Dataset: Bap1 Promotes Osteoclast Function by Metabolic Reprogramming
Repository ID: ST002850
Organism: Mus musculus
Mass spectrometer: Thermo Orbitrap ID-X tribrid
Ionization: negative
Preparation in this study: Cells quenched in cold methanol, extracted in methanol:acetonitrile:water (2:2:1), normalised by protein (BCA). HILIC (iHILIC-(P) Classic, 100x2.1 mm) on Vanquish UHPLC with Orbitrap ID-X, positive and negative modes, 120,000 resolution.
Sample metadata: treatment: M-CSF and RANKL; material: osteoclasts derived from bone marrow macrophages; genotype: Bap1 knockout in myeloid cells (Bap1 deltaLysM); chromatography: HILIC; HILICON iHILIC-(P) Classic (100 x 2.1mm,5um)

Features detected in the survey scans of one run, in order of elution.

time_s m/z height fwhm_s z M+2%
421 112.004 1.6e3 55 - -
423 212.508 2.9e4 7 - -
423 524.000 2.7e4 9 - -
423 74.025 2.6e4 49 - -
423 75.009 2.3e4 7 - -
423 223.987 1.5e4 11 - -
423 101.024 1.4e4 28 - -
423 290.968 1.3e4 9 - -
423 100.986 1.3e4 22 - -
423 87.009 1.3e4 13 - -
423 853.043 7.0e3 5 - -
423 129.019 6.0e3 30 - -
423 143.035 5.7e3 301 - -
423 853.057 5.0e3 9 - -
423 179.997 4.6e3 9 - -
423 746.288 3.6e3 9 1 -
423 567.038 3.2e3 11 - -
423 106.507 3.0e3 9 - -
423 213.009 2.9e3 9 - -
423 106.506 2.5e3 9 - -
423 115.076 2.2e3 18 - -
423 132.057 2.1e3 62 - -
423 241.998 2.0e3 7 - -
423 126.020 2.0e3 35 - -
423 270.102 1.9e3 39 - -
423 103.004 1.9e3 64 - -
423 213.150 1.7e3 34 - -
423 135.971 1.7e3 62 - -
423 166.051 1.5e3 45 - -
423 196.867 1.5e3 20 - -
423 255.241 1.3e3 64 - -
423 88.042 1.3e3 13 - -
425 251.041 2.9e4 9 1 -
425 448.005 1.5e4 9 - -
425 87.009 1.4e4 15 - -
425 96.960 1.1e4 21 - -
425 426.005 8.2e3 9 - -
425 504.000 7.9e3 9 - -
425 308.045 7.4e3 13 - -
425 362.051 6.7e3 9 - -
